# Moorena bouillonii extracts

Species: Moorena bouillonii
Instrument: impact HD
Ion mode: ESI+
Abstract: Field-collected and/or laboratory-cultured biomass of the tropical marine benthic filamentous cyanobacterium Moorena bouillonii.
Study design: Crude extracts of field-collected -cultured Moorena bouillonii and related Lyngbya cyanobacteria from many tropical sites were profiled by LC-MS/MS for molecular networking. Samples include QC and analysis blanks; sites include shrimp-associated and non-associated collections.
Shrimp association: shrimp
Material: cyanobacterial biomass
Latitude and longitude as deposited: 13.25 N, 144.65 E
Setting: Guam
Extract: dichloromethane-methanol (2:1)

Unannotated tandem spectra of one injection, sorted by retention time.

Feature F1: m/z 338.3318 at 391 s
| m/z | RelativeIntensity |
| :--- | :--- |
| 167.9724 | 1000 |
| 256.2495 | 391 |
| 338.3323 | 153 |
| 168.9778 | 104 |
| 135.0914 | 99 |
| 169.9688 | 97 |
| 83.0525 | 76 |
| 97.0731 | 63 |
| 95.0533 | 62 |
| 321.3044 | 59 |

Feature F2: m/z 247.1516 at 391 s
| m/z | RelativeIntensity |
| :--- | :--- |
| 124.0605 | 1000 |
| 148.0631 | 298 |
| 165.0924 | 144 |
| 107.0328 | 59 |
| 83.0282 | 51 |
| 125.0621 | 35 |
| 206.1166 | 30 |

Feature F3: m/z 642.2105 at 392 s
| m/z | RelativeIntensity |
| :--- | :--- |
| 355.0607 | 1000 |
| 237.0629 | 836 |
| 299.0502 | 499 |
| 284.9973 | 347 |
| 356.0612 | 289 |
| 223.0463 | 243 |
| 359.0201 | 228 |
| 357.0585 | 188 |
| 238.0646 | 173 |
| 371.0922 | 145 |

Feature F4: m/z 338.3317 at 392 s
| m/z | RelativeIntensity |
| :--- | :--- |
| 167.9716 | 1000 |
| 256.2491 | 148 |
| 169.9685 | 116 |
| 338.3321 | 103 |
| 168.9740 | 97 |
| 336.1778 | 54 |
| 135.0917 | 39 |
| 128.0830 | 37 |
| 93.0391 | 36 |
| 114.0640 | 24 |

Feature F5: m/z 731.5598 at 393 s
| m/z | RelativeIntensity |
| :--- | :--- |
| 236.1848 | 1000 |
| 350.2243 | 875 |
| 146.0944 | 499 |
| 100.0828 | 490 |
| 205.1409 | 451 |
| 311.2469 | 429 |
| 381.3037 | 426 |
| 477.3276 | 414 |
| 332.2123 | 366 |
| 731.5610 | 360 |

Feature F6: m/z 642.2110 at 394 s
| m/z | RelativeIntensity |
| :--- | :--- |
| 355.0616 | 1000 |
| 237.0633 | 853 |
| 299.0505 | 487 |
| 284.9962 | 419 |
| 356.0616 | 385 |
| 359.0197 | 250 |
| 223.0470 | 225 |
| 238.0649 | 214 |
| 357.0609 | 203 |
| 371.0946 | 168 |

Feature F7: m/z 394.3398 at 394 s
| m/z | RelativeIntensity |
| :--- | :--- |
| 394.3398 | 1000 |
| 134.0711 | 119 |
| 322.2424 | 37 |
| 323.2486 | 31 |
| 312.3152 | 16 |
| 135.0732 | 9 |
| 324.2521 | 7 |
| 268.1680 | 6 |
| 392.3799 | 6 |

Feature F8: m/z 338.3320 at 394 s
| m/z | RelativeIntensity |
| :--- | :--- |
| 167.9724 | 1000 |
| 256.2509 | 258 |
| 168.9731 | 171 |
| 169.9674 | 130 |
| 135.0908 | 91 |
| 338.3304 | 78 |
| 107.0563 | 52 |
| 128.0810 | 48 |
| 102.0620 | 47 |
| 149.1074 | 46 |

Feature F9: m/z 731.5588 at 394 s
| m/z | RelativeIntensity |
| :--- | :--- |
| 711.2186 | 1000 |
| 311.2460 | 964 |
| 713.2159 | 816 |
| 236.1862 | 636 |
| 350.2239 | 557 |
| 205.1403 | 476 |
| 714.2225 | 443 |
| 712.2234 | 358 |
| 100.0830 | 352 |
| 477.3270 | 352 |

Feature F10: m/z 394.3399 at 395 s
| m/z | RelativeIntensity |
| :--- | :--- |
| 394.3396 | 1000 |
| 134.0712 | 144 |
| 323.2491 | 41 |
| 322.2426 | 34 |
| 135.0747 | 14 |
| 312.3159 | 8 |
| 324.2523 | 7 |

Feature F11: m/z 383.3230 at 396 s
| m/z | RelativeIntensity |
| :--- | :--- |
| 109.0369 | 1000 |
| 97.0345 | 664 |
| 298.3007 | 575 |
| 299.3015 | 483 |
| 381.3101 | 387 |
| 383.3217 | 339 |
| 111.0885 | 221 |
| 381.3855 | 212 |
| 380.3790 | 198 |
| 69.0368 | 174 |

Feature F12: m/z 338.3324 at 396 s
| m/z | RelativeIntensity |
| :--- | :--- |
| 167.9717 | 1000 |
| 256.2485 | 282 |
| 338.3350 | 148 |
| 169.9674 | 109 |
| 336.1722 | 88 |
| 168.9740 | 65 |
| 83.0536 | 56 |
| 121.0726 | 53 |
| 321.3036 | 51 |
| 107.0573 | 49 |

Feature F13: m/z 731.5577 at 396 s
| m/z | RelativeIntensity |
| :--- | :--- |
| 311.2468 | 1000 |
| 711.2197 | 885 |
| 713.2171 | 792 |
| 712.2238 | 457 |
| 236.1852 | 432 |
| 350.2233 | 419 |
| 729.2291 | 391 |
| 653.1933 | 382 |
| 651.1967 | 297 |
| 313.2632 | 264 |

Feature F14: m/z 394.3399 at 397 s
| m/z | RelativeIntensity |
| :--- | :--- |
| 394.3399 | 1000 |
| 134.0714 | 151 |
| 323.2499 | 35 |
| 322.2429 | 34 |
| 135.0752 | 15 |
| 324.2540 | 9 |

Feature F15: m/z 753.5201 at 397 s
| m/z | RelativeIntensity |
| :--- | :--- |
| 753.5172 | 1000 |
| 495.2890 | 529 |
| 311.2468 | 180 |
| 497.3036 | 158 |
| 496.2928 | 145 |
| 750.5223 | 140 |
| 626.4408 | 94 |
| 751.5275 | 61 |
| 312.2497 | 53 |
| 498.3102 | 47 |

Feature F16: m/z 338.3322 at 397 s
| m/z | RelativeIntensity |
| :--- | :--- |
| 167.9713 | 1000 |
| 256.2492 | 321 |
| 169.9682 | 88 |
| 168.9746 | 87 |
| 338.3282 | 84 |
| 83.0528 | 68 |
| 336.1734 | 61 |
| 125.0702 | 60 |
| 121.0736 | 49 |
| 135.0961 | 41 |

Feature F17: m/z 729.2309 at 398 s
| m/z | RelativeIntensity |
| :--- | :--- |
| 713.2190 | 1000 |
| 711.2192 | 961 |
| 311.2473 | 530 |
| 712.2237 | 451 |
| 651.1985 | 421 |
| 714.2195 | 412 |
| 653.1936 | 388 |
| 313.2622 | 262 |
| 681.1921 | 217 |
| 679.1924 | 196 |

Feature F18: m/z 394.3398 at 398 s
| m/z | RelativeIntensity |
| :--- | :--- |
| 394.3400 | 1000 |
| 134.0715 | 152 |
| 323.2499 | 36 |
| 322.2428 | 36 |
| 135.0747 | 17 |
| 324.2528 | 8 |

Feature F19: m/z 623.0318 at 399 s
| m/z | RelativeIntensity |
| :--- | :--- |
| 623.0320 | 1000 |
| 540.0035 | 813 |
| 477.9851 | 331 |
| 558.0150 | 271 |
| 393.9631 | 172 |
| 475.9889 | 171 |
| 455.9826 | 152 |
| 415.9664 | 114 |
| 413.9701 | 107 |
| 331.9434 | 84 |

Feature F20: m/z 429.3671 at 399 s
| m/z | RelativeIntensity |
| :--- | :--- |
| 165.0692 | 1000 |
| 163.0890 | 188 |
| 205.1039 | 172 |
| 191.0872 | 171 |
| 177.0704 | 162 |
| 429.3683 | 156 |
| 149.0732 | 153 |
| 166.0740 | 129 |
| 219.1208 | 101 |
| 175.0901 | 71 |

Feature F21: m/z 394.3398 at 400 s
| m/z | RelativeIntensity |
| :--- | :--- |
| 394.3397 | 1000 |
| 134.0713 | 151 |
| 322.2423 | 37 |
| 323.2493 | 36 |
| 135.0749 | 14 |
| 324.2534 | 7 |

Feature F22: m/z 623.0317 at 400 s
| m/z | RelativeIntensity |
| :--- | :--- |
| 623.0310 | 1000 |
| 540.0038 | 904 |
| 477.9850 | 354 |
| 558.0147 | 303 |
| 475.9893 | 210 |
| 393.9634 | 204 |
| 455.9825 | 173 |
| 413.9702 | 126 |
| 415.9656 | 123 |
| 331.9437 | 114 |

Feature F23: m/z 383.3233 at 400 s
| m/z | RelativeIntensity |
| :--- | :--- |
| 109.0364 | 1000 |
| 97.0352 | 528 |
| 383.3213 | 323 |
| 298.2979 | 262 |
| 111.0890 | 258 |
| 299.3014 | 173 |
| 69.0358 | 138 |
| 123.0534 | 121 |
| 147.0938 | 70 |
| 107.0570 | 60 |

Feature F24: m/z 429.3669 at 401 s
| m/z | RelativeIntensity |
| :--- | :--- |
| 165.0689 | 1000 |
| 205.1038 | 188 |
| 163.0891 | 173 |
| 177.0700 | 150 |
| 191.0869 | 140 |
| 429.3665 | 119 |
| 166.0723 | 96 |
| 149.0721 | 95 |
| 219.1206 | 94 |
| 175.0902 | 64 |

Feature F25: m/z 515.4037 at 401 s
| m/z | RelativeIntensity |
| :--- | :--- |
| 193.1005 | 1000 |
| 237.0936 | 126 |
| 194.1047 | 125 |
| 515.4047 | 28 |
| 238.0965 | 26 |
| 235.0767 | 17 |
| 513.4111 | 14 |
| 285.2278 | 13 |
| 195.1068 | 12 |
| 513.3879 | 11 |

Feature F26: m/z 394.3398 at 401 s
| m/z | RelativeIntensity |
| :--- | :--- |
| 394.3399 | 1000 |
| 134.0714 | 156 |
| 322.2425 | 39 |
| 323.2493 | 36 |
| 135.0748 | 15 |
| 324.2538 | 8 |

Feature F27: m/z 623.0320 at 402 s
| m/z | RelativeIntensity |
| :--- | :--- |
| 623.0320 | 1000 |
| 540.0043 | 783 |
| 477.9855 | 318 |
| 558.0156 | 267 |
| 393.9629 | 173 |
| 475.9887 | 172 |
| 455.9827 | 164 |
| 413.9697 | 112 |
| 415.9664 | 105 |
| 541.0076 | 93 |

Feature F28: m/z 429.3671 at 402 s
| m/z | RelativeIntensity |
| :--- | :--- |
| 165.0689 | 1000 |
| 163.0899 | 190 |
| 177.0701 | 165 |
| 191.0870 | 162 |
| 205.1044 | 145 |
| 429.3678 | 126 |
| 166.0727 | 101 |
| 149.0721 | 92 |
| 219.1205 | 92 |
| 175.0904 | 65 |

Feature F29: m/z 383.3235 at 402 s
| m/z | RelativeIntensity |
| :--- | :--- |
| 109.0366 | 1000 |
| 97.0350 | 811 |
| 298.3000 | 494 |
| 383.3242 | 437 |
| 299.3006 | 259 |
| 69.0359 | 215 |
| 111.0883 | 212 |
| 123.0531 | 134 |
| 110.0411 | 108 |
| 380.3844 | 88 |

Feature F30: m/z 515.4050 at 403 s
| m/z | RelativeIntensity |
| :--- | :--- |
| 193.1004 | 1000 |
| 237.0939 | 164 |
| 194.1046 | 140 |
| 515.3976 | 50 |
| 238.0982 | 25 |
| 235.0787 | 20 |
| 472.4161 | 18 |
| 157.0795 | 16 |
| 513.3983 | 15 |
| 109.0737 | 14 |

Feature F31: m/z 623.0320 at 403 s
| m/z | RelativeIntensity |
| :--- | :--- |
| 623.0318 | 1000 |
| 540.0040 | 936 |
| 477.9853 | 358 |
| 558.0146 | 293 |
| 393.9629 | 214 |
| 475.9895 | 189 |
| 455.9829 | 185 |
| 413.9698 | 137 |
| 415.9649 | 135 |
| 331.9434 | 111 |

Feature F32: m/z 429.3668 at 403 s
| m/z | RelativeIntensity |
| :--- | :--- |
| 165.0691 | 1000 |
| 177.0701 | 212 |
| 163.0894 | 178 |
| 191.0867 | 166 |
| 205.1038 | 142 |
| 429.3678 | 125 |
| 166.0726 | 122 |
| 149.0721 | 121 |
| 219.1204 | 98 |
| 175.0908 | 67 |

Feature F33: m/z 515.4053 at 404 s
| m/z | RelativeIntensity |
| :--- | :--- |
| 193.1008 | 1000 |
| 194.1044 | 140 |
| 237.0927 | 129 |
| 235.0781 | 48 |
| 515.4056 | 29 |
| 195.1062 | 22 |
| 238.0987 | 15 |
| 211.1100 | 11 |
| 513.3968 | 11 |
| 147.0916 | 11 |

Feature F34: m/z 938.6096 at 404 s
| m/z | RelativeIntensity |
| :--- | :--- |
| 657.4474 | 1000 |
| 164.0850 | 850 |
| 784.5500 | 729 |
| 530.3458 | 667 |
| 658.4507 | 495 |
| 264.1089 | 434 |
| 785.5530 | 381 |
| 502.3495 | 318 |
| 531.3493 | 227 |
| 659.4553 | 115 |

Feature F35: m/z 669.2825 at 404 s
| m/z | RelativeIntensity |
| :--- | :--- |
| 669.2839 | 1000 |
| 667.2689 | 280 |
| 627.2357 | 280 |
| 609.2624 | 269 |
| 567.2119 | 168 |
| 628.2381 | 143 |
| 625.2225 | 123 |
| 610.2634 | 116 |
| 629.2348 | 108 |
| 611.2596 | 88 |

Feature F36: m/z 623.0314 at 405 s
| m/z | RelativeIntensity |
| :--- | :--- |
| 623.0319 | 1000 |
| 540.0036 | 930 |
| 477.9850 | 321 |
| 558.0148 | 286 |
| 475.9899 | 198 |
| 393.9633 | 189 |
| 455.9829 | 173 |
| 413.9703 | 133 |
| 415.9663 | 128 |
| 331.9433 | 117 |

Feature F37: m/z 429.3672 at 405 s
| m/z | RelativeIntensity |
| :--- | :--- |
| 165.0692 | 1000 |
| 177.0705 | 190 |
| 163.0895 | 178 |
| 191.0865 | 167 |
| 205.1041 | 165 |
| 149.0726 | 136 |
| 166.0731 | 126 |
| 429.3671 | 126 |
| 219.1194 | 76 |
| 137.0711 | 59 |

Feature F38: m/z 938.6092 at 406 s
| m/z | RelativeIntensity |
| :--- | :--- |
| 657.4479 | 1000 |
| 164.0852 | 993 |
| 530.3465 | 734 |
| 784.5509 | 659 |
| 264.1091 | 502 |
| 658.4518 | 465 |
| 785.5555 | 368 |
| 502.3501 | 365 |
| 531.3486 | 271 |
| 503.3516 | 111 |

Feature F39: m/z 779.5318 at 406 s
| m/z | RelativeIntensity |
| :--- | :--- |
| 779.5310 | 1000 |
| 495.2901 | 666 |
| 355.0608 | 539 |
| 299.0496 | 337 |
| 359.0179 | 299 |
| 356.0635 | 266 |
| 371.0919 | 201 |
| 357.0592 | 200 |
| 496.2933 | 196 |
| 223.0478 | 175 |

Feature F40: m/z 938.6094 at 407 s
| m/z | RelativeIntensity |
| :--- | :--- |
| 657.4482 | 1000 |
| 164.0854 | 914 |
| 530.3457 | 712 |
| 784.5511 | 646 |
| 264.1089 | 451 |
| 658.4535 | 364 |
| 502.3508 | 326 |
| 785.5544 | 279 |
| 531.3478 | 205 |
| 503.3547 | 111 |

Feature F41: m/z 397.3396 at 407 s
| m/z | RelativeIntensity |
| :--- | :--- |
| 395.3426 | 1000 |
| 394.3400 | 635 |
| 109.0360 | 575 |
| 97.0353 | 317 |
| 397.3399 | 198 |
| 134.0719 | 186 |
| 95.0553 | 114 |
| 121.0740 | 106 |
| 135.0891 | 84 |
| 175.1271 | 80 |

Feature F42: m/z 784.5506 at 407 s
| m/z | RelativeIntensity |
| :--- | :--- |
| 164.0850 | 1000 |
| 781.1921 | 602 |
| 782.1886 | 563 |
| 264.1069 | 502 |
| 530.3450 | 357 |
| 784.5510 | 326 |
| 657.4554 | 251 |
| 502.3501 | 227 |
| 239.2201 | 176 |
| 658.4451 | 166 |

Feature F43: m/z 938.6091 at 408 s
| m/z | RelativeIntensity |
| :--- | :--- |
| 164.0852 | 1000 |
| 657.4487 | 923 |
| 530.3456 | 762 |
| 784.5504 | 625 |
| 264.1095 | 454 |
| 658.4514 | 408 |
| 502.3489 | 408 |
| 785.5535 | 343 |
| 531.3489 | 216 |
| 503.3535 | 108 |

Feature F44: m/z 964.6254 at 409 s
| m/z | RelativeIntensity |
| :--- | :--- |
| 683.4647 | 1000 |
| 164.0852 | 773 |
| 810.5668 | 749 |
| 556.3613 | 675 |
| 684.4689 | 466 |
| 528.3671 | 416 |
| 811.5703 | 392 |
| 264.1095 | 390 |
| 557.3666 | 204 |
| 529.3704 | 123 |

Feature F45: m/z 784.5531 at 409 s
| m/z | RelativeIntensity |
| :--- | :--- |
| 164.0857 | 1000 |
| 264.1088 | 522 |
| 530.3448 | 377 |
| 782.1887 | 373 |
| 657.4515 | 278 |
| 784.5526 | 262 |
| 781.1919 | 251 |
| 502.3489 | 208 |
| 658.4517 | 189 |
| 311.2457 | 169 |

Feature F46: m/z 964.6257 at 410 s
| m/z | RelativeIntensity |
| :--- | :--- |
| 683.4656 | 1000 |
| 164.0849 | 983 |
| 810.5658 | 726 |
| 556.3611 | 696 |
| 264.1086 | 574 |
| 684.4656 | 451 |
| 811.5712 | 385 |
| 528.3639 | 293 |
| 557.3646 | 235 |
| 210.1314 | 148 |

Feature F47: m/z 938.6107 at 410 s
| m/z | RelativeIntensity |
| :--- | :--- |
| 164.0849 | 1000 |
| 530.3456 | 899 |
| 657.4464 | 865 |
| 784.5508 | 721 |
| 264.1081 | 498 |
| 658.4498 | 456 |
| 785.5576 | 328 |
| 502.3503 | 291 |
| 210.1314 | 280 |
| 531.3453 | 199 |

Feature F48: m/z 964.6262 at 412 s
| m/z | RelativeIntensity |
| :--- | :--- |
| 164.0854 | 1000 |
| 683.4651 | 976 |
| 264.1089 | 674 |
| 810.5669 | 641 |
| 556.3613 | 578 |
| 684.4656 | 455 |
| 811.5740 | 432 |
| 528.3644 | 315 |
| 557.3662 | 217 |
| 685.4697 | 155 |

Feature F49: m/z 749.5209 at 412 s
| m/z | RelativeIntensity |
| :--- | :--- |
| 749.5207 | 1000 |
| 495.2884 | 213 |
| 451.3509 | 83 |
| 324.2412 | 50 |
| 496.2923 | 48 |
| 117.0413 | 40 |
| 452.3558 | 40 |
| 311.2505 | 36 |
| 747.5485 | 33 |
| 747.6083 | 31 |

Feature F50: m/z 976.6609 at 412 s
| m/z | RelativeIntensity |
| :--- | :--- |
| 695.5013 | 1000 |
| 272.1141 | 729 |
| 696.5040 | 556 |
| 568.3994 | 555 |
| 822.6019 | 524 |
| 164.0854 | 305 |
| 823.6063 | 249 |
| 569.4023 | 233 |
| 300.1110 | 172 |
| 540.4011 | 150 |

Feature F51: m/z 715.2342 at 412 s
| m/z | RelativeIntensity |
| :--- | :--- |
| 713.2372 | 1000 |
| 715.2341 | 858 |
| 634.3137 | 533 |
| 673.1885 | 359 |
| 671.1887 | 342 |
| 653.2063 | 261 |
| 655.2131 | 245 |
| 611.1627 | 224 |
| 672.1882 | 177 |
| 117.0418 | 175 |

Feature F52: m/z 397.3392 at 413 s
| m/z | RelativeIntensity |
| :--- | :--- |
| 312.3163 | 1000 |
| 109.0363 | 953 |
| 97.0342 | 813 |
| 313.3188 | 504 |
| 397.3388 | 326 |
| 395.3412 | 323 |
| 394.3415 | 247 |
| 395.3994 | 237 |
| 394.3916 | 161 |
| 134.0718 | 117 |

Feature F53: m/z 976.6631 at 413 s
| m/z | RelativeIntensity |
| :--- | :--- |
| 695.5012 | 1000 |
| 272.1136 | 896 |
| 568.3987 | 612 |
| 696.5020 | 489 |
| 164.0848 | 432 |
| 822.6035 | 411 |
| 823.6064 | 304 |
| 273.1200 | 264 |
| 300.1102 | 228 |
| 540.4062 | 168 |

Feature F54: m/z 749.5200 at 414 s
| m/z | RelativeIntensity |
| :--- | :--- |
| 749.5206 | 1000 |
| 495.2894 | 258 |
| 747.5059 | 57 |
| 311.2502 | 52 |
| 496.2926 | 38 |
| 631.2908 | 27 |
| 745.7536 | 26 |
| 168.0811 | 25 |
| 117.0416 | 23 |
| 119.0563 | 23 |

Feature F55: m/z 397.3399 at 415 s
| m/z | RelativeIntensity |
| :--- | :--- |
| 312.3147 | 1000 |
| 109.0368 | 648 |
| 313.3174 | 593 |
| 97.0353 | 491 |
| 397.3396 | 402 |
| 394.3960 | 214 |
| 395.3421 | 188 |
| 69.0364 | 156 |
| 395.4009 | 154 |
| 123.0561 | 94 |

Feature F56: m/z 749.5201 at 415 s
| m/z | RelativeIntensity |
| :--- | :--- |
| 749.5220 | 1000 |
| 495.2882 | 230 |
| 747.5540 | 61 |
| 311.2442 | 56 |
| 496.2979 | 55 |
| 747.4928 | 54 |
| 691.3497 | 46 |
| 746.7540 | 36 |
| 165.1050 | 33 |
| 747.1927 | 32 |

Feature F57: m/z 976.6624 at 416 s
| m/z | RelativeIntensity |
| :--- | :--- |
| 695.4999 | 1000 |
| 272.1151 | 918 |
| 568.3984 | 636 |
| 696.5072 | 485 |
| 822.6049 | 455 |
| 823.6074 | 324 |
| 164.0859 | 304 |
| 569.3999 | 197 |
| 300.1109 | 189 |
| 693.4821 | 154 |

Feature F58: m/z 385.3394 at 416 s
| m/z | RelativeIntensity |
| :--- | :--- |
| 109.0366 | 1000 |
| 97.0349 | 631 |
| 385.3389 | 351 |
| 123.0538 | 126 |
| 367.3279 | 118 |
| 110.0403 | 85 |
| 95.0550 | 79 |
| 81.0383 | 61 |
| 173.1111 | 57 |
| 135.0910 | 55 |

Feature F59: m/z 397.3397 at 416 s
| m/z | RelativeIntensity |
| :--- | :--- |
| 312.3148 | 1000 |
| 109.0361 | 677 |
| 313.3183 | 598 |
| 97.0349 | 459 |
| 397.3373 | 357 |
| 394.3955 | 193 |
| 395.4020 | 185 |
| 69.0357 | 140 |
| 83.0538 | 117 |
| 395.3447 | 113 |

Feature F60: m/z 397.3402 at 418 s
| m/z | RelativeIntensity |
| :--- | :--- |
| 109.0367 | 1000 |
| 97.0351 | 721 |
| 312.3143 | 694 |
| 397.3397 | 519 |
| 313.3193 | 467 |
| 123.0544 | 186 |
| 69.0357 | 167 |
| 394.3985 | 139 |
| 83.0542 | 125 |
| 395.3455 | 122 |

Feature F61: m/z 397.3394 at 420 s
| m/z | RelativeIntensity |
| :--- | :--- |
| 312.3152 | 1000 |
| 109.0367 | 678 |
| 313.3187 | 444 |
| 97.0348 | 419 |
| 397.3381 | 388 |
| 395.3991 | 270 |
| 394.3962 | 173 |
| 69.0353 | 139 |
| 83.0536 | 118 |
| 395.3426 | 107 |

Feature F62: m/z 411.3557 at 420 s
| m/z | RelativeIntensity |
| :--- | :--- |
| 109.0368 | 1000 |
| 97.0350 | 480 |
| 411.3557 | 341 |
| 123.0545 | 135 |
| 177.1060 | 115 |
| 109.0729 | 103 |
| 149.1097 | 92 |
| 135.0902 | 78 |
| 119.0585 | 75 |
| 409.3385 | 72 |

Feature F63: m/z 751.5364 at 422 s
| m/z | RelativeIntensity |
| :--- | :--- |
| 751.5364 | 1000 |
| 633.3070 | 64 |
| 573.2913 | 57 |
| 749.5417 | 41 |
| 634.3053 | 32 |
| 628.4474 | 27 |
| 165.1049 | 24 |
| 355.0836 | 22 |
| 400.2907 | 20 |
| 748.5311 | 19 |

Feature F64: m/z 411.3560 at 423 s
| m/z | RelativeIntensity |
| :--- | :--- |
| 109.0366 | 1000 |
| 97.0349 | 626 |
| 411.3557 | 312 |
| 123.0536 | 133 |
| 95.0554 | 91 |
| 135.0916 | 88 |
| 109.0734 | 86 |
| 159.0928 | 80 |
| 147.0935 | 75 |
| 133.0769 | 73 |

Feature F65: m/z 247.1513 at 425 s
| m/z | RelativeIntensity |
| :--- | :--- |
| 124.0605 | 1000 |
| 148.0625 | 239 |
| 165.0922 | 126 |
| 107.0316 | 114 |
| 83.0292 | 57 |
| 125.0620 | 49 |
| 189.0939 | 36 |

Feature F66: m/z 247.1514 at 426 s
| m/z | RelativeIntensity |
| :--- | :--- |
| 124.0604 | 1000 |
| 148.0625 | 326 |
| 107.0319 | 110 |
| 165.0915 | 81 |
| 83.0289 | 46 |

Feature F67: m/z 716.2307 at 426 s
| m/z | RelativeIntensity |
| :--- | :--- |
| 355.0606 | 1000 |
| 237.0618 | 635 |
| 359.0204 | 441 |
| 299.0512 | 370 |
| 284.9980 | 343 |
| 429.0819 | 288 |
| 497.2745 | 253 |
| 238.0653 | 252 |
| 356.0582 | 235 |
| 665.2558 | 214 |

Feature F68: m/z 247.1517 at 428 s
| m/z | RelativeIntensity |
| :--- | :--- |
| 124.0606 | 1000 |
| 148.0638 | 195 |
| 165.0927 | 163 |
| 107.0334 | 74 |
| 125.0634 | 72 |
| 189.0950 | 43 |
| 149.0706 | 31 |

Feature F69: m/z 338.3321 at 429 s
| m/z | RelativeIntensity |
| :--- | :--- |
| 256.2500 | 1000 |
| 338.3330 | 202 |
| 257.2511 | 124 |
| 114.0624 | 105 |
| 83.0539 | 87 |
| 95.0541 | 77 |
| 128.0814 | 74 |
| 145.0793 | 68 |
| 279.1060 | 61 |
| 93.0403 | 58 |

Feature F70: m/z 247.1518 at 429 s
| m/z | RelativeIntensity |
| :--- | :--- |
| 124.0607 | 1000 |
| 148.0639 | 161 |
| 125.0619 | 100 |
| 165.0908 | 100 |
| 107.0319 | 77 |
| 83.0287 | 41 |

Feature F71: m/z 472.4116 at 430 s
| m/z | RelativeIntensity |
| :--- | :--- |
| 284.2813 | 1000 |
| 366.3643 | 828 |
| 107.0218 | 220 |
| 367.3687 | 199 |
| 285.2844 | 191 |
| 472.4085 | 113 |
| 112.0860 | 83 |
| 469.3168 | 77 |
| 368.3677 | 49 |
| 470.3120 | 49 |

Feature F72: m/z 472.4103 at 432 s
| m/z | RelativeIntensity |
| :--- | :--- |
| 284.2831 | 1000 |
| 366.3635 | 909 |
| 285.2854 | 312 |
| 367.3676 | 244 |
| 107.0196 | 133 |
| 470.3110 | 127 |
| 472.4068 | 120 |
| 469.3127 | 84 |
| 390.3275 | 55 |
| 123.0897 | 43 |

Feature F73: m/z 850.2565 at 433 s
| m/z | RelativeIntensity |
| :--- | :--- |
| 355.0611 | 1000 |
| 359.0192 | 329 |
| 356.0620 | 324 |
| 371.0929 | 310 |
| 299.0512 | 301 |
| 429.0819 | 227 |
| 223.0469 | 195 |
| 357.0602 | 149 |
| 284.9967 | 139 |
| 372.0941 | 130 |

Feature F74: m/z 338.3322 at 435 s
| m/z | RelativeIntensity |
| :--- | :--- |
| 256.2488 | 1000 |
| 338.3342 | 304 |
| 135.0924 | 133 |
| 257.2527 | 118 |
| 97.0704 | 117 |
| 149.1081 | 86 |
| 105.0395 | 75 |
| 97.0353 | 72 |
| 95.0557 | 64 |
| 125.0701 | 60 |

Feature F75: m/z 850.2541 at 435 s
| m/z | RelativeIntensity |
| :--- | :--- |
| 355.0607 | 1000 |
| 299.0496 | 382 |
| 359.0195 | 378 |
| 356.0624 | 348 |
| 371.0922 | 263 |
| 284.9974 | 243 |
| 223.0455 | 224 |
| 429.0824 | 216 |
| 281.0378 | 168 |
| 372.0928 | 165 |

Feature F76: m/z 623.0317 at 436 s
| m/z | RelativeIntensity |
| :--- | :--- |
| 623.0309 | 1000 |
| 540.0035 | 850 |
| 477.9858 | 351 |
| 558.0146 | 315 |
| 475.9892 | 214 |
| 393.9627 | 209 |
| 455.9829 | 161 |
| 413.9700 | 134 |
| 415.9653 | 118 |
| 541.0057 | 102 |

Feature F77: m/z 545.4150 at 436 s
| m/z | RelativeIntensity |
| :--- | :--- |
| 191.0851 | 1000 |
| 545.4114 | 162 |
| 192.0883 | 143 |
| 267.1078 | 48 |
| 223.1173 | 27 |
| 543.4250 | 22 |
| 209.0955 | 21 |
| 91.0241 | 17 |
| 494.0026 | 17 |
| 193.0918 | 16 |

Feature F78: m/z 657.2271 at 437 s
| m/z | RelativeIntensity |
| :--- | :--- |
| 657.2274 | 1000 |
| 655.2286 | 973 |
| 576.3083 | 496 |
| 613.1898 | 475 |
| 615.1766 | 402 |
| 237.0634 | 182 |
| 655.5057 | 165 |
| 614.1822 | 146 |
| 577.3140 | 137 |
| 461.2306 | 123 |

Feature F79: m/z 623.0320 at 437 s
| m/z | RelativeIntensity |
| :--- | :--- |
| 623.0316 | 1000 |
| 540.0037 | 906 |
| 477.9854 | 359 |
| 558.0144 | 303 |
| 393.9635 | 212 |
| 475.9896 | 205 |
| 455.9829 | 180 |
| 413.9703 | 129 |
| 415.9657 | 108 |
| 331.9443 | 105 |

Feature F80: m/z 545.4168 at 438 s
| m/z | RelativeIntensity |
| :--- | :--- |
| 191.0844 | 1000 |
| 192.0874 | 163 |
| 545.4089 | 145 |
| 267.1048 | 76 |
| 543.4311 | 68 |
| 341.2039 | 66 |
| 209.0930 | 43 |
| 493.9984 | 39 |
| 151.0880 | 37 |
| 542.4902 | 36 |

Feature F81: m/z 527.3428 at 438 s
| m/z | RelativeIntensity |
| :--- | :--- |
| 527.3434 | 1000 |
| 456.2495 | 53 |
| 524.4590 | 47 |
| 415.2155 | 38 |
| 488.2445 | 32 |
| 525.4626 | 28 |
| 270.2303 | 28 |
| 489.2558 | 22 |
| 266.1018 | 16 |
| 525.2947 | 15 |

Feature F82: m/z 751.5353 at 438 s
| m/z | RelativeIntensity |
| :--- | :--- |
| 751.5363 | 1000 |
| 497.3073 | 97 |
| 495.2868 | 95 |
| 496.2936 | 47 |
| 749.5439 | 29 |
| 498.3007 | 24 |
| 237.2079 | 23 |
| 121.0767 | 17 |
| 749.6230 | 17 |
| 749.3967 | 13 |

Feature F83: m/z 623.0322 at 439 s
| m/z | RelativeIntensity |
| :--- | :--- |
| 623.0323 | 1000 |
| 540.0038 | 926 |
| 477.9853 | 362 |
| 558.0150 | 286 |
| 475.9899 | 231 |
| 393.9637 | 209 |
| 455.9831 | 189 |
| 413.9699 | 132 |
| 331.9432 | 120 |
| 415.9672 | 119 |

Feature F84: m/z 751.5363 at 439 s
| m/z | RelativeIntensity |
| :--- | :--- |
| 751.5354 | 1000 |
| 495.2859 | 127 |
| 497.3054 | 77 |
| 496.2897 | 45 |
| 311.2446 | 33 |
| 749.5417 | 29 |
| 498.3128 | 25 |
| 243.0662 | 21 |
| 313.2650 | 19 |
| 748.5447 | 15 |

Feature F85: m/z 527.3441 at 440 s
| m/z | RelativeIntensity |
| :--- | :--- |
| 527.3437 | 1000 |
| 525.4475 | 45 |
| 524.4626 | 44 |
| 270.2312 | 39 |
| 217.0730 | 33 |
| 211.0734 | 26 |
| 283.2462 | 22 |
| 233.0953 | 22 |
| 190.8834 | 21 |
| 488.2458 | 21 |

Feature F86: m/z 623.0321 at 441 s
| m/z | RelativeIntensity |
| :--- | :--- |
| 623.0323 | 1000 |
| 540.0037 | 969 |
| 477.9854 | 390 |
| 558.0153 | 316 |
| 393.9638 | 238 |
| 475.9897 | 233 |
| 455.9821 | 200 |
| 413.9703 | 146 |
| 331.9443 | 127 |
| 415.9669 | 121 |

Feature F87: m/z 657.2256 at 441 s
| m/z | RelativeIntensity |
| :--- | :--- |
| 237.0629 | 1000 |
| 655.2245 | 282 |
| 238.0641 | 247 |
| 657.2327 | 185 |
| 576.3119 | 154 |
| 613.1799 | 149 |
| 239.0604 | 117 |
| 615.1789 | 87 |
| 461.2312 | 62 |
| 577.3055 | 59 |

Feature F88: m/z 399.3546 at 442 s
| m/z | RelativeIntensity |
| :--- | :--- |
| 399.3534 | 1000 |
| 109.0367 | 824 |
| 200.1442 | 752 |
| 97.0354 | 624 |
| 364.3092 | 552 |
| 397.2115 | 536 |

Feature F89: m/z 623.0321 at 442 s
| m/z | RelativeIntensity |
| :--- | :--- |
| 623.0321 | 1000 |
| 540.0042 | 895 |
| 477.9850 | 308 |
| 558.0151 | 297 |
| 393.9636 | 186 |
| 475.9906 | 177 |
| 455.9825 | 176 |
| 413.9706 | 122 |
| 415.9664 | 116 |
| 541.0073 | 100 |

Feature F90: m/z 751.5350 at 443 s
| m/z | RelativeIntensity |
| :--- | :--- |
| 751.5352 | 1000 |
| 495.2914 | 151 |
| 497.3063 | 116 |
| 749.5211 | 43 |
| 496.2950 | 29 |
| 335.1348 | 24 |
| 313.2562 | 23 |
| 748.5558 | 18 |
| 411.1821 | 18 |

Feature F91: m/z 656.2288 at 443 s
| m/z | RelativeIntensity |
| :--- | :--- |
| 237.0635 | 1000 |
| 238.0634 | 221 |
| 239.0627 | 107 |
| 311.0875 | 69 |
| 181.0515 | 35 |
| 163.0374 | 34 |
| 653.4469 | 32 |
| 299.0501 | 28 |
| 654.4531 | 26 |
| 654.5112 | 22 |

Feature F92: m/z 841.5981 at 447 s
| m/z | RelativeIntensity |
| :--- | :--- |
| 841.5942 | 1000 |
| 587.3900 | 97 |
| 210.1316 | 70 |
| 714.4950 | 47 |
| 487.3369 | 37 |
| 445.2852 | 36 |
| 699.4965 | 35 |
| 572.3900 | 26 |
| 715.4972 | 25 |
| 117.0428 | 24 |

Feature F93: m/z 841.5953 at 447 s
| m/z | RelativeIntensity |
| :--- | :--- |
| 841.5939 | 1000 |
| 210.1334 | 122 |
| 445.2885 | 103 |
| 587.3935 | 90 |
| 117.0431 | 48 |
| 588.3977 | 42 |
| 714.4927 | 41 |
| 572.3905 | 36 |
| 447.2999 | 34 |
| 487.3372 | 31 |

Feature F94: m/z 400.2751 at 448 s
| m/z | RelativeIntensity |
| :--- | :--- |
| 400.2758 | 1000 |
| 397.4190 | 115 |
| 398.2844 | 45 |

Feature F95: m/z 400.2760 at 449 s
| m/z | RelativeIntensity |
| :--- | :--- |
| 400.2746 | 1000 |
| 397.4143 | 86 |
| 398.2708 | 54 |

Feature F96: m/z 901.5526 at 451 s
| m/z | RelativeIntensity |
| :--- | :--- |
| 901.5536 | 1000 |
| 593.2762 | 740 |
| 520.2429 | 370 |
| 592.2645 | 369 |
| 869.5237 | 333 |
| 533.2529 | 321 |
| 625.2661 | 291 |
| 870.5355 | 265 |
| 883.5483 | 257 |
| 885.5552 | 242 |

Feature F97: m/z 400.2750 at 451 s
| m/z | RelativeIntensity |
| :--- | :--- |
| 400.2756 | 1000 |
| 397.4165 | 88 |
| 398.2199 | 50 |
| 382.2225 | 41 |
| 398.2798 | 41 |

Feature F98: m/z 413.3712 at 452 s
| m/z | RelativeIntensity |
| :--- | :--- |
| 109.0360 | 1000 |
| 97.0342 | 391 |
| 413.3695 | 364 |
| 123.0528 | 141 |
| 110.0394 | 79 |
| 119.0567 | 74 |
| 123.0899 | 73 |
| 396.3668 | 71 |
| 159.0938 | 65 |
| 163.1293 | 65 |

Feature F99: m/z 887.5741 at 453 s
| m/z | RelativeIntensity |
| :--- | :--- |
| 591.2599 | 1000 |
| 609.2719 | 657 |
| 592.2642 | 382 |
| 887.5726 | 366 |
| 593.2670 | 225 |
| 885.5612 | 187 |
| 608.2639 | 177 |
| 610.2739 | 171 |
| 559.2325 | 145 |
| 869.5594 | 130 |

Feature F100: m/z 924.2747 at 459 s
| m/z | RelativeIntensity |
| :--- | :--- |
| 355.0612 | 1000 |
| 359.0207 | 393 |
| 429.0825 | 382 |
| 371.0921 | 343 |
| 356.0639 | 303 |
| 299.0516 | 303 |
| 430.0851 | 213 |
| 223.0460 | 190 |
| 445.1142 | 177 |
| 300.0523 | 147 |
